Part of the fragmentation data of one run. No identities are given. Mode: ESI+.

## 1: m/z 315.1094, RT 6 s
149.0574;100,150.0596;18,105.0291;17,279.9351;5,254.9279;4,213.0080;4,236.1010;4,274.8991;4,80.9385;4,296.9156;4

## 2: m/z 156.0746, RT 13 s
156.0745;100,110.0681;37,128.0163;11,111.0674;2,151.0362;2,95.0487;1,125.0022;1

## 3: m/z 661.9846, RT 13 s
659.9860;100,122.9196;24,274.8713;23,264.8443;21,112.8916;18,661.9813;15,290.8520;12,246.0055;12,190.9114;10,231.9943;10,320.8683;9,249.0620;9,258.8956;8,151.9528;8,206.8838;8,266.8350;8,230.0315;8,424.7308;7,408.7535;7,460.7691;7,622.0233;7,268.8366;6,358.8329;6,345.8862;6,135.9749;6,216.0131;6,124.9198;6,248.8654;6,443.9519;6,114.8893;6,254.8138;6,262.0087;6,287.9245;6,328.9265;5,388.9753;5,375.9601;5

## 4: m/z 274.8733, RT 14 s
160.0940;100,144.1003;32,161.0974;24,122.9236;12,162.1133;12,180.9027;7,114.8915;6,199.0557;6,175.1143;6,176.9442;5,98.9906;4,152.0759;4,190.9050;4,198.8831;4,216.0114;4,178.0547;4,205.0656;4,258.1411;4,146.0750;4,217.0698;4,154.8783;3,156.8779;3,201.9412;3,207.0153;3,273.0332;3

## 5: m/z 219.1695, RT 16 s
144.1000;100,219.1702;20,217.1279;3,145.1037;3

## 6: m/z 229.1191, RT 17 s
229.1188;100,132.0640;11,188.0304;5,116.1047;4,175.0599;4,169.0362;3,171.0742;3,133.0450;3,179.0707;3,205.0025;2,186.9425;2,211.0997;2,114.0601;2,213.0449;2,212.1004;2

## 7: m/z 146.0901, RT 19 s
146.0884;100,123.0610;20,91.0527;12,86.0307;10,105.9299;9,87.0345;8,87.0568;8,128.0320;8,86.0585;8,104.0651;8,111.0492;6,128.1065;6

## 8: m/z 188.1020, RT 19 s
188.1024;100,84.0758;21,169.0491;19,144.1061;18,172.0590;18,114.0519;17,171.0757;13,130.0441;11,173.0928;9,127.0480;9,128.0663;7,184.9764;7,186.1057;7,116.0570;7,146.0843;7,105.9277;6,139.0577;5

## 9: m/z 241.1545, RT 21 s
241.1546;100,165.0638;7,168.0878;6,145.0502;5,140.0561;3,196.0849;3,216.9386;3,226.9892;3,149.1312;3,197.0751;2,224.9930;2,142.9461;2,136.9850;2,180.1149;2,85.0806;2,120.0093;2,213.9420;2,153.0025;2,172.0177;2,152.0681;2,166.0632;2,170.9127;2,235.0097;2,224.0574;1,89.0527;1,167.9679;1,180.0766;1,198.1108;1

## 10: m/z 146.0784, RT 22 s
146.0789;100,122.0192;12,140.0137;8,86.0554;6,91.0497;6,84.0788;5,97.0243;4,101.0209;4,102.0529;4,130.0450;4,87.0399;4,105.0134;4,106.0704;4

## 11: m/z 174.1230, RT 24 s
174.1225;100,157.0101;11,104.0689;9,158.0748;9,156.0607;8,143.0207;8,104.0042;7,127.0698;7,87.0398;6,114.0517;6,151.0177;6,129.0155;6,136.9303;6

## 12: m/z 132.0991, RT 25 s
86.0921;100,132.0984;90,85.0256;4

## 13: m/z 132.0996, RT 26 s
86.0921;100,132.0997;83,114.0612;7,113.9510;5,122.0149;3

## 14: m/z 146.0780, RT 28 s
86.0558;100,146.0772;52,128.0703;10,134.9547;9,119.0121;7,87.0374;7,117.0521;6,87.0003;6,87.0586;5

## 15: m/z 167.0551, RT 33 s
167.0536;100,124.0484;14,162.0141;12,84.9535;11,151.0484;4,153.0354;3,128.9250;3,143.9943;3,150.0247;2

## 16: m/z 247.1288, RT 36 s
247.1311;100,118.0827;47,230.1053;34,184.0956;32,130.0583;12,84.0363;10,167.0570;9,229.1102;7,212.9357;6

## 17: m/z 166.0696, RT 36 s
166.0702;100,124.0463;25,131.0676;23,164.0531;23,96.0475;21,103.0704;18,125.0782;18,102.9439;15,143.9946;14,123.0550;12

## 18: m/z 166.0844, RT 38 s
120.0777;100,166.0853;50,121.0795;7,103.0485;3,136.0177;3

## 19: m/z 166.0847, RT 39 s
120.0776;100,166.0838;44,121.0792;5,149.0574;4,131.0468;3

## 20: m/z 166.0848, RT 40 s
120.0777;100,166.0847;55,149.0584;4,121.0806;3,110.0324;3

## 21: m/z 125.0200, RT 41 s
125.0192;100,84.9540;23,102.9689;12,97.0205;9,79.0109;9,98.0360;4,81.0635;3,120.9731;3

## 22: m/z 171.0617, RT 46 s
171.0610;100,95.0076;29,152.0330;20,125.0402;17,124.0356;13,130.0064;8,153.0836;8,146.9516;7,147.9915;7,88.9464;7,129.9757;5

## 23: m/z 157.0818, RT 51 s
157.0821;100,139.0006;11,124.9745;10,124.9984;9,141.9273;7,128.9493;7,139.0328;7,111.1360;5,136.9195;5,146.0090;4

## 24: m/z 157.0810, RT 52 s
157.0808;100,124.9947;16,133.9823;11,142.9820;11,110.1007;8,98.9796;8,152.9887;7,134.9803;7,146.9591;5,151.9604;5,152.9548;5,139.0000;5

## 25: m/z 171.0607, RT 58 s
171.0617;100,148.0359;7,150.0133;6,84.9524;5,113.9823;5

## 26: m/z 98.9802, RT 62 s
98.9788;100,80.9689;11

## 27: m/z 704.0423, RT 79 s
644.0109;100,645.0043;11,646.0333;8,84.0767;8,82.9347;6,275.0983;5,448.9551;5,565.8021;5,598.9044;5,604.9921;4,215.0109;4,258.9844;4,686.0307;4,188.0781;4,355.9582;4,368.9839;4,448.7675;4,468.8355;4,546.8871;4,622.0027;4,643.8867;4,644.2076;4

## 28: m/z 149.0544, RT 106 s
105.0303;100,131.9938;40

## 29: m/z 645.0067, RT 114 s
83.0153;100,509.7736;100,565.9281;96,559.8018;92,505.7570;88,509.0507;88,502.0464;85,464.8577;81,331.1490;77,641.0319;73,523.7579;69,543.9015;69,546.0896;69,538.0031;62

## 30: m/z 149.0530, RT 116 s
86.0568;100

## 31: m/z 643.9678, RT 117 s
610.0244;100,318.8636;63,602.0394;47,567.9174;46,338.1126;44,608.2944;44,514.7224;41,366.8494;39,415.9871;39,284.8769;36,543.9776;36,575.7839;36,582.0187;36,364.7392;34,445.7276;34,416.8221;32,531.0160;32,330.8589;31,540.9434;31,414.9497;29,446.8600;29,246.9352;27,326.8788;27

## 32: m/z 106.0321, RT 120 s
106.0310;100,81.0275;17

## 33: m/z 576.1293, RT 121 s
415.0844;100,397.0714;40,398.0789;15,416.0811;14,254.0361;13,371.0925;11,218.0105;9,327.1001;9,415.0324;7,433.0742;6,210.0453;6,174.0211;6,365.8064;5,180.0673;5,345.1178;5,236.0172;5,255.0430;5,389.9969;4,276.0080;4,211.0484;4,517.5448;4,346.1153;4,419.0662;4,175.0240;4,192.0355;4,200.8337;3,212.0384;3,243.1072;3,265.1437;3,438.0540;3

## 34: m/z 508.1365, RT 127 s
198.0572;100,151.0979;18,136.0728;12,168.0964;11,180.0459;8,305.0065;7,344.9301;6,501.1019;6,200.0603;6,348.9552;6,402.0183;6,165.0066;6,447.1443;6,396.4374;5,169.1107;5,262.0431;5,387.9979;5,449.0695;5,195.0621;5,337.1025;5,426.8742;5,167.0059;5,410.0562;5,421.0688;5,492.1237;5,136.0549;4,404.8034;4,166.1998;4,462.9001;4,418.9648;4

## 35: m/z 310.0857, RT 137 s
181.0417;100,310.0868;17,130.0462;16,182.0459;12

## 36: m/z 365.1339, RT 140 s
365.1335;100,363.1595;23,261.0759;10,335.1094;10,291.2904;7,166.0868;7,305.1512;6,324.1590;5,299.0506;5,357.8348;5,177.0537;4,243.0984;4,347.1681;4

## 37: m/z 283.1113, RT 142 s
153.0484;100,213.1174;87,281.1100;87,227.0898;77,236.0234;77,142.9365;65,149.0576;58

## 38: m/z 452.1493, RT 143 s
452.1516;100,300.1650;76,285.1408;25,286.1492;14,331.1270;13,301.1734;12,152.0892;11,332.1247;7,149.0841;7,299.1612;7,367.9525;5,153.0874;5,149.0682;5,392.8440;5,440.1847;5,278.1479;4,359.1940;4,424.0337;4,221.9301;4,394.9375;4,366.0891;4,144.9869;3,256.1591;3,333.1555;3,408.0400;3,136.0758;3,269.1449;3,270.0794;3,298.1228;3,290.8322;3,302.1876;3,337.0970;3,365.1280;3,311.9352;3,163.0701;3,243.1273;3

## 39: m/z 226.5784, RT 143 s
166.0676;100,182.0482;47,150.0880;27,151.0846;19,153.9947;16,181.0396;12,152.9858;10,157.0513;10,168.1019;10,165.0114;10,155.1036;8,90.9726;7,136.0714;7,166.0272;7,101.0227;7,198.1095;7,209.1221;7,224.1082;7,89.0431;6,168.0820;6,180.0478;6,167.0645;6,123.0313;6,77.0213;5,120.0066;5,161.0958;5,165.0886;5,120.0790;5,211.1006;5,152.0774;4

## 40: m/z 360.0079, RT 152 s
149.0681;100,327.1210;90,358.0843;73,212.0404;67,180.0320;28,279.0153;21,261.1972;20,341.1185;19,284.0956;19,263.9059;17,277.0124;17,226.0714;17,309.0190;17,328.1234;17,163.0724;15,180.0584;15,161.0691;15,264.1269;15,299.0972;15,308.1082;14,198.0368;13,181.0472;12,181.0707;12,267.0898;12,200.0648;11

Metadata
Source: Homo sapiens
Instrument: maXis
This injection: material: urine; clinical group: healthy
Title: DrugMetabolism
Tags: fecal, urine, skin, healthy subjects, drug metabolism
